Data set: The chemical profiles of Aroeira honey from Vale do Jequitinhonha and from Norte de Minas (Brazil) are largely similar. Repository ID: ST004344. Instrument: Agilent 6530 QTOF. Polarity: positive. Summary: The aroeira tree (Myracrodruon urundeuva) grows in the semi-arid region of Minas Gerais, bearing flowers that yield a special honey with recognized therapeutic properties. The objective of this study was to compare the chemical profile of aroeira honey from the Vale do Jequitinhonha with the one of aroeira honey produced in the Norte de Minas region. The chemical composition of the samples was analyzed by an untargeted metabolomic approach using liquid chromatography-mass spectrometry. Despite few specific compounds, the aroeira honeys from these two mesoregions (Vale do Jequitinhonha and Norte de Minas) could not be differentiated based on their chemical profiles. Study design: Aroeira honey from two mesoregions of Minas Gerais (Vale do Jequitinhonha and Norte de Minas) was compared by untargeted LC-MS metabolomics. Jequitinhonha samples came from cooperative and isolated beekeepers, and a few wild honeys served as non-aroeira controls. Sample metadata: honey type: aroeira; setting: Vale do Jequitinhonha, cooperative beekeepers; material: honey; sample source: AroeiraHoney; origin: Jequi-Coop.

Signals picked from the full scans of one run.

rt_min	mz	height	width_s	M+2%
10.11	339.134	9.7e5	4	3
10.11	361.115	3.0e4	4	7
10.11	293.127	1.5e4	4	-
10.11	175.085	1.2e4	4	-
10.11	106.063	6.0e3	4	-
10.11	300.121	6.9e3	4	-
10.11	383.096	5.7e3	5	-
10.11	150.089	5.4e3	4	-
10.12	351.103	3.3e4	8	-
10.14	481.260	1.8e4	4	6
10.14	120.079	1.4e4	4	-
10.14	314.127	5.5e3	4	-
10.18	309.158	6.3e3	4	-
10.20	371.166	1.7e4	6	6
10.25	420.153	7.0e3	4	-
10.26	211.129	6.7e3	4	-
10.27	106.064	6.8e3	7	-
10.28	337.088	1.2e4	7	-
10.28	324.122	2.2e4	4	4
10.28	158.058	1.6e4	4	-
10.28	207.136	1.4e4	4	-
10.28	172.037	1.1e4	4	-
10.28	123.079	8.4e3	5	-
10.28	149.094	6.9e3	5	-
10.28	439.184	5.9e3	4	-
10.29	247.129	1.3e4	4	-
10.29	421.203	1.0e4	4	-
10.29	159.065	7.3e3	5	-
10.33	121.062	3.2e4	4	-
10.33	226.095	1.7e4	4	10
10.33	356.108	1.1e4	4	-
10.33	288.121	8.2e3	4	-
10.34	367.127	6.1e3	4	-
10.36	195.089	8.1e3	4	-
10.37	213.100	1.3e4	4	-
10.38	283.105	1.0e4	5	-
10.41	207.136	1.1e4	7	-
10.41	149.094	6.4e3	6	-
10.44	525.287	1.4e4	4	7
10.44	355.171	1.2e4	9	-
10.44	213.041	9.7e3	7	-
10.44	183.089	8.1e3	8	-
10.45	247.128	1.5e4	7	-
10.46	123.114	6.3e3	5	-
10.48	361.145	8.5e3	4	-
10.48	106.063	7.4e3	5	-
10.49	116.105	9.5e4	11	-
10.51	209.112	6.4e3	14	-
10.58	239.086	1.1e4	5	-
10.62	465.227	7.7e3	5	-
10.63	121.061	2.1e5	4	-
10.63	149.055	4.7e4	4	-
10.63	205.012	3.5e4	4	-
10.63	186.039	1.6e4	3	-
10.63	407.053	9.8e3	3	34
10.63	109.061	9.8e3	5	-
10.63	371.076	8.9e3	3	-
10.63	251.121	8.6e3	4	-
10.63	167.065	5.5e3	4	-
10.64	251.019	2.3e4	4	-
10.64	355.099	1.1e4	4	25
10.64	417.081	6.7e3	3	-
10.64	235.040	6.7e3	4	-
10.69	106.060	6.5e3	14	-
10.71	569.311	8.8e3	4	10
10.71	135.039	8.3e3	5	-
10.71	189.017	1.4e4	5	-
10.71	241.039	1.2e4	4	-
10.71	235.022	1.1e4	5	-
10.71	431.097	1.1e4	3	10
10.71	137.054	8.7e3	4	-
10.71	314.124	8.3e3	4	-
10.71	133.060	6.7e3	5	-
10.71	223.000	6.2e3	4	-
10.71	207.027	5.6e3	5	-
10.74	317.152	7.3e3	8	-
10.75	315.129	5.7e3	3	-
10.76	283.103	1.9e4	4	-
10.76	130.060	1.6e4	5	-
10.77	363.129	8.2e3	4	-
10.83	223.127	2.3e4	4	-
10.83	245.110	9.1e3	4	-
10.83	205.117	7.1e3	4	-
10.85	243.115	6.4e3	12	-
10.85	405.168	5.8e3	4	-
10.90	455.177	1.2e4	5	8
10.90	121.046	5.9e3	27	-
10.92	509.252	6.1e3	5	-
10.94	385.142	1.2e4	10	-
10.94	613.337	5.8e3	4	-
10.97	303.115	1.2e5	4	3
10.97	123.076	2.9e4	4	-
10.97	165.086	1.5e4	5	-
10.97	263.122	1.1e4	5	-
10.97	319.081	9.5e3	4	-
10.97	325.098	5.7e3	5	-
11.02	247.124	5.5e3	4	-
11.03	301.136	4.4e4	5	-
11.03	106.060	9.1e3	4	-
11.03	150.021	5.5e3	4	-
